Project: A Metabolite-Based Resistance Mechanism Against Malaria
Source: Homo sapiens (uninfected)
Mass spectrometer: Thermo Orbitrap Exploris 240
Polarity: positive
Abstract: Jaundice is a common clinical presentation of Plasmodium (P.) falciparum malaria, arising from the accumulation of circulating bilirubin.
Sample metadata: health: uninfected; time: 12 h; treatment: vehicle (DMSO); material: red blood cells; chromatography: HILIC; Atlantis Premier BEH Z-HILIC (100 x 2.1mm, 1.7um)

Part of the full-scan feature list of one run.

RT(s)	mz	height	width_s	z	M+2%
289	204.161	7.9e4	10	-	-
290	195.122	3.7e5	28	-	-
290	204.131	3.3e5	7	-	-
290	787.274	1.0e5	16	-	-
290	268.011	8.0e4	23	-	-
290	244.190	6.6e4	13	-	-
291	204.113	3.7e5	20	-	-
291	302.116	2.9e5	18	-	-
291	204.112	2.3e5	17	-	-
291	166.082	2.2e5	5	-	-
291	149.059	1.5e5	18	-	-
291	293.135	8.2e4	15	-	-
291	192.011	7.6e4	13	-	-
292	174.038	3.2e5	7	-	-
292	619.162	1.3e5	32	-	-
292	196.094	9.5e4	15	-	-
292	155.080	7.4e4	17	-	-
292	172.111	7.3e4	9	-	-
292	542.206	6.7e4	18	-	-
293	152.056	4.6e5	11	-	-
294	60.044	5.3e5	15	-	-
294	207.130	1.5e5	30	-	-
295	171.103	4.2e5	17	-	-
295	781.254	2.7e5	18	-	-
295	224.128	1.2e5	19	-	-
295	210.050	6.6e4	13	-	-
296	200.128	6.1e5	15	-	-
296	79.021	5.8e5	12	-	-
296	137.071	4.4e5	17	-	-
296	145.049	1.9e5	30	-	-
296	100.112	1.5e5	7	-	-
296	131.049	8.4e4	17	-	-
296	102.091	7.2e4	15	-	-
296	336.170	6.9e4	23	-	-
297	188.128	1.4e5	66	-	-
297	353.100	9.0e4	10	-	-
297	120.102	7.9e4	53	-	-
297	107.089	6.6e4	11	-	-
297	115.086	6.4e4	68	-	-
297	76.039	3.1e5	44	-	-
297	132.098	2.2e5	8	-	-
297	204.083	1.8e5	8	-	-
297	85.027	1.3e5	31	-	-
298	85.028	1.8e5	11	-	-
298	243.170	1.3e5	20	-	-
299	205.132	1.3e5	28	-	-
300	407.238	1.5e5	17	-	-
301	614.180	1.6e5	18	-	-
301	133.099	1.4e5	11	-	-
301	204.150	8.6e4	11	-	-
301	204.088	8.5e4	20	-	-
301	204.094	8.3e4	23	-	-
301	204.152	7.1e4	18	-	-
301	159.121	6.7e4	14	-	-
302	85.028	2.9e5	18	-	-
302	326.253	6.5e4	8	-	-
303	162.112	8.8e4	13	-	-
303	794.547	6.6e4	18	-	-
304	461.358	2.6e5	21	1	-
304	182.129	9.2e4	13	-	-
304	749.276	6.8e4	14	-	-
305	204.133	3.9e5	12	-	-
305	132.107	1.6e5	10	-	-
305	100.112	1.3e5	11	-	-
305	173.128	8.2e4	15	-	-
306	158.117	4.5e5	18	-	-
306	83.060	2.6e5	44	-	-
306	138.115	2.3e5	15	-	-
306	204.109	1.8e5	5	-	-
306	321.111	7.6e4	8	-	-
306	218.094	6.6e4	15	-	-
307	747.270	4.9e5	20	1	-
307	181.988	2.4e5	69	-	-
307	182.985	1.5e5	79	-	-
307	277.049	7.2e4	20	-	-
308	87.100	3.4e5	19	-	-
308	133.099	2.0e5	10	-	-
308	212.106	8.5e4	55	-	-
308	204.142	8.4e4	10	-	-
308	307.043	6.8e4	16	-	-
308	204.099	6.5e4	26	-	-
309	92.110	5.8e5	7	-	-
309	319.116	1.3e5	14	-	-
309	447.202	7.3e4	10	-	-
310	60.044	3.9e5	11	-	-
310	319.222	8.2e4	14	-	-
310	184.985	4.5e5	99	-	-
310	275.053	1.5e5	18	-	-
310	201.131	1.5e5	32	-	-
310	234.027	1.3e5	16	-	-
310	341.098	8.6e4	12	-	-
311	294.156	8.6e4	9	-	-
312	144.102	4.0e5	4	-	-
312	171.149	2.9e5	108	-	-
312	397.153	6.3e4	27	-	-
313	204.137	6.6e4	12	-	-
314	204.109	1.2e5	15	-	-
315	123.055	2.1e5	78	1	-
316	79.021	3.8e5	4	-	-
317	166.086	3.7e5	4	-	-
317	202.144	2.2e5	22	1	41
317	186.981	1.8e5	192	-	-
318	204.134	1.9e5	7	-	-
318	159.149	1.1e5	18	-	-
318	374.301	9.6e4	13	-	-
318	242.079	8.3e4	12	-	-
319	195.122	4.6e5	5	1	-
319	60.044	3.3e5	7	-	-
320	192.123	6.0e5	58	-	-
321	79.021	4.0e5	4	-	-
321	142.086	1.2e5	14	-	-
321	707.490	9.4e4	12	1	-
322	202.155	3.9e5	4	-	-
322	173.136	1.6e5	27	-	-
322	243.279	6.6e4	23	-	-
323	170.117	1.3e5	19	-	-
323	217.154	7.5e4	19	-	-
323	79.021	3.8e5	19	-	-
323	176.128	3.5e5	5	-	-
323	166.086	2.4e5	23	-	-
325	330.088	7.0e4	15	-	-
326	347.217	2.1e5	12	1	-
327	144.098	4.8e5	7	-	-
327	260.106	8.3e4	17	-	-
328	144.097	2.2e5	10	-	-
328	144.094	1.7e5	7	-	-
329	132.099	2.6e5	12	-	-
329	260.124	1.3e5	16	-	-
330	144.097	5.9e5	16	-	-
330	133.099	1.5e5	9	-	-
330	748.273	1.2e5	22	-	-
330	122.071	1.2e5	15	-	-
331	132.098	2.9e5	12	-	-
331	76.039	2.3e5	14	-	-
332	134.106	1.9e5	14	-	-
333	747.270	3.0e5	22	-	-
333	196.133	9.1e4	20	-	-
333	144.123	6.9e4	12	-	-
334	92.110	5.7e5	10	-	-
334	69.070	1.9e5	10	-	-
334	140.962	8.0e4	43	-	-
334	144.089	7.5e4	7	-	-
335	341.098	9.4e4	15	-	-
335	357.072	6.7e4	18	-	-
335	279.134	4.4e5	15	1	-
335	319.116	1.7e5	16	1	47
335	144.114	7.4e4	6	-	-
335	116.082	6.9e4	14	-	-
336	195.122	3.0e5	4	-	-
336	133.099	1.7e5	7	-	-
336	234.027	1.5e5	18	-	-
337	138.116	2.5e5	15	-	-
337	69.070	1.8e5	6	-	-
337	309.178	1.3e5	12	1	-
337	84.080	1.0e5	18	-	-
337	447.202	7.3e4	9	-	-
337	86.094	7.2e4	8	-	-
337	175.086	6.8e4	13	-	-
338	145.099	4.4e5	13	1	-
338	132.099	4.2e5	9	-	-
338	203.158	2.1e5	20	-	-
338	319.222	1.5e5	13	-	-
338	325.152	1.1e5	13	-	-
338	244.079	7.9e4	14	-	-
338	275.196	6.7e4	11	-	-
339	408.206	3.1e5	12	-	-
339	260.053	1.0e5	11	-	-
339	150.112	6.8e4	16	-	-
340	84.081	8.1e4	22	-	-
341	166.084	3.9e5	18	-	-
341	130.086	2.1e5	21	-	-
341	759.270	1.3e5	20	1	-
341	122.071	1.3e5	12	-	-
341	309.118	7.8e4	12	-	-
343	76.039	2.0e5	42	-	-
343	144.108	2.0e5	6	-	-
343	274.122	1.8e5	20	-	-
343	409.209	6.6e4	12	-	-
344	145.099	3.5e5	6	-	-
344	184.056	1.4e5	13	-	-
344	144.126	1.1e5	5	-	-
344	144.114	8.5e4	12	-	-
344	314.057	7.7e4	14	-	-
345	144.099	5.9e5	4	-	-
345	329.207	3.1e5	10	1	-
345	194.117	2.8e5	10	-	-
345	144.079	1.1e5	11	-	-
346	111.091	4.7e5	8	-	-
346	195.122	3.9e5	13	-	-
346	176.122	7.3e4	4	-	-
347	79.021	2.5e5	4	-	-
347	190.143	1.2e5	18	-	-
349	178.086	9.0e4	14	-	-
350	233.078	7.7e4	22	-	-
352	184.133	4.4e5	5	-	-
352	261.181	4.3e5	14	1	-
352	79.021	2.8e5	11	-	-
352	164.128	2.3e5	14	-	-
353	177.131	6.1e5	7	-	-
353	190.089	7.1e4	12	-	-
355	184.985	3.4e5	22	-	-
356	226.143	1.2e5	16	-	-
359	162.123	6.0e5	13	-	-
359	118.105	1.6e5	4	-	-
359	118.067	8.2e4	18	-	-
359	118.078	1.4e5	9	-	-
359	118.120	9.2e4	7	-	-
359	118.097	8.6e4	13	-	-
359	157.045	7.0e4	17	-	-
359	118.105	6.7e4	5	-	-
360	273.121	2.3e5	13	-	-
360	118.069	1.5e5	10	-	-
361	346.233	2.8e5	13	1	-
362	257.147	3.0e5	13	-	-
362	118.103	1.7e5	7	-	-
362	508.002	1.0e5	21	-	-
363	119.083	4.6e5	18	-	-
363	118.090	4.1e5	5	-	-
363	140.068	3.3e5	18	-	-
363	118.094	1.7e5	5	-	-
363	118.093	1.4e5	6	-	-
363	118.096	1.2e5	13	-	-
363	118.071	1.1e5	9	-	-
363	118.099	9.9e4	5	-	-
364	156.072	5.9e5	5	-	-
364	358.233	2.0e5	13	1	-
364	158.040	9.3e4	18	-	-
365	305.207	2.3e5	8	1	-
365	184.090	1.0e5	13	-	-
365	296.083	6.6e4	12	-	-
366	178.137	8.2e4	3	-	-
368	294.213	8.9e4	6	-	-
368	118.077	8.3e4	10	-	-
369	188.120	7.3e4	16	-	-
370	83.060	2.4e5	76	-	-
370	188.123	2.0e5	11	-	-
370	188.122	1.9e5	6	-	-
371	383.138	3.0e5	15	1	-
371	88.076	1.8e5	37	-	-
371	189.125	1.1e5	9	-	-
371	193.020	2.6e5	10	-	-
371	203.150	1.1e5	6	-	-
371	160.097	6.4e4	8	-	-
372	133.032	2.6e5	7	-	-
372	152.054	1.9e5	8	-	-
372	90.055	1.6e5	90	-	-
372	146.117	1.4e5	3	-	-
372	241.146	8.8e4	18	-	-
372	162.076	8.6e4	13	-	-
373	150.112	4.8e5	6	-	-
373	113.107	2.7e5	33	-	-
373	166.086	1.2e5	18	-	-
374	190.143	3.8e5	9	1	-
374	170.117	3.2e5	13	1	-
374	171.149	2.4e5	12	-	-
374	208.100	1.3e5	11	-	-
374	61.053	1.1e5	9	-	-
374	203.150	1.1e5	6	-	-
374	176.132	1.1e5	12	-	-
374	227.117	1.0e5	9	-	-
374	158.068	9.3e4	10	-	-
374	155.069	8.8e4	12	-	-
374	109.063	6.9e4	8	-	-
375	133.032	3.5e5	6	1	-
375	104.053	1.7e5	12	-	-
375	203.223	1.7e5	11	1	-
375	258.127	1.6e5	10	1	-
375	176.133	1.6e5	9	-	-
375	389.312	1.5e5	10	-	-
375	278.116	1.1e5	12	-	-
375	138.048	1.0e5	12	-	-
375	197.103	7.9e4	8	-	-
376	177.125	8.8e4	9	-	-
376	218.094	7.2e4	10	-	-
378	150.112	6.1e5	6	1	-
378	146.113	1.3e5	4	-	-
380	202.143	1.4e5	22	-	-
381	130.159	2.8e5	43	-	-
381	174.112	2.0e5	12	-	-
381	145.133	7.1e4	17	-	-
382	150.112	5.2e5	5	1	-
382	146.113	2.3e5	5	-	-
382	148.122	1.7e5	13	1	-
382	146.123	9.6e4	8	-	-
382	146.114	3.1e5	4	-	-
383	147.114	1.7e5	11	-	-
383	87.044	8.9e4	13	-	-
384	184.985	3.1e5	17	-	-
385	113.107	2.6e5	6	-	-
385	88.075	2.3e5	14	-	-
385	251.069	2.1e5	15	1	-
385	214.143	1.7e5	21	1	-
386	146.109	7.9e4	11	-	-
387	188.133	9.2e4	6	-	-
387	188.123	9.1e4	6	-	-
390	195.122	3.6e5	67	-	-
390	276.155	1.6e5	22	-	-
390	388.316	6.6e4	37	-	-
391	194.117	4.8e5	34	-	-
391	75.100	1.7e5	23	-	-
392	184.985	3.2e5	5	-	-
394	146.092	6.0e5	4	1	-
394	130.159	3.1e5	11	-	-
394	115.086	8.4e4	24	-	-
395	113.107	3.3e5	11	-	-
395	79.021	2.0e5	9	-	-
396	232.110	3.6e5	10	1	33
396	241.148	1.0e5	17	-	-
397	374.301	1.1e5	49	-	-
399	115.123	2.1e5	25	1	-
399	158.117	1.2e5	11	1	-
400	230.113	1.5e5	12	1	-
401	192.123	3.0e5	30	-	-
401	230.138	6.9e4	13	-	-
402	184.985	3.6e5	54	-	-
402	88.075	3.0e5	4	-	-
402	242.152	1.3e5	78	-	-
402	166.086	9.5e4	13	-	-
402	151.096	6.4e4	79	-	-
403	168.069	2.3e5	38	1	6
403	212.106	1.3e5	15	-	-
403	76.094	9.4e4	4	-	-
404	278.117	3.2e5	10	1	-
404	189.987	1.1e5	7	-	-
404	310.062	9.1e4	13	-	-
405	241.162	1.3e5	59	-	-
405	174.013	9.2e4	8	-	-
406	148.097	1.0e5	12	-	-
406	217.154	8.6e4	9	-	-
406	708.510	6.9e4	21	1	-
407	188.128	5.3e5	14	-	-
407	88.075	3.4e5	6	-	-
407	113.107	3.2e5	12	-	-
408	241.147	1.1e5	18	-	-
409	202.053	6.2e5	11	1	7
409	174.112	3.3e5	5	-	-
410	276.155	2.6e5	15	1	-
410	166.086	1.1e5	5	-	-
411	182.117	2.0e5	11	-	-
411	104.070	1.3e5	13	-	-
411	588.211	1.0e5	17	1	-
412	88.075	4.6e5	6	-	-
412	185.983	2.1e5	70	-	-
412	220.011	7.7e4	9	-	-
413	64.016	1.6e5	22	-	-
413	122.099	1.0e5	9	-	-
414	166.086	1.0e5	11	-	-
415	203.223	2.8e5	17	-	-
415	175.115	2.8e5	5	-	-
415	200.121	1.8e5	13	-	-
415	219.145	8.6e4	12	-	-
416	118.088	2.0e5	5	-	-
416	74.097	1.7e5	4	-	-
417	161.094	9.7e4	7	-	-
417	375.321	9.6e4	37	-	-
418	204.134	5.6e5	12	1	-
418	218.150	5.0e5	13	1	-
418	88.075	4.7e5	17	1	-
418	192.123	2.1e5	31	-	-
418	79.021	2.0e5	32	-	-
418	184.133	1.6e5	12	1	-
418	204.103	1.1e5	7	-	-
418	100.076	1.1e5	9	-	-
418	132.102	6.1e5	24	-	-
418	194.117	4.5e5	12	-	-
418	113.107	3.7e5	6	-	-
418	172.133	3.1e5	12	1	-
418	115.123	2.7e5	19	-	-
418	160.092	1.6e5	10	-	-
418	362.228	9.5e4	6	-	-
418	145.170	7.4e4	38	-	-
419	194.138	4.8e5	16	-	-
420	188.128	5.9e5	9	-	-
420	185.128	1.4e5	7	-	-
420	221.092	1.0e5	11	-	-
420	241.095	8.9e4	8	-	-
421	171.149	2.3e5	77	-	-
421	225.121	1.8e5	8	-	-
421	204.136	1.4e5	6	-	-
421	106.086	1.3e5	21	-	-
422	146.165	4.8e5	23	-	-
423	174.116	1.5e5	10	-	-
423	174.107	1.1e5	4	-	-
424	176.128	4.9e5	16	-	-
424	146.081	4.4e5	10	1	-
424	175.144	3.6e5	12	1	-
424	71.068	8.7e4	5	-	-
424	202.143	7.0e4	14	-	-
425	196.094	1.8e5	10	-	-
425	237.087	8.8e4	11	-	-
425	175.109	6.8e4	9	-	-
426	74.078	4.3e5	8	-	-
426	120.084	2.8e5	8	-	-
426	212.068	9.3e4	9	-	-
426	206.024	7.6e4	6	-	-
426	116.076	7.2e4	6	-	-
427	170.970	2.1e5	6	-	-
427	158.092	1.9e5	7	1	-
427	186.943	1.2e5	7	-	-
428	278.116	2.1e5	10	1	-
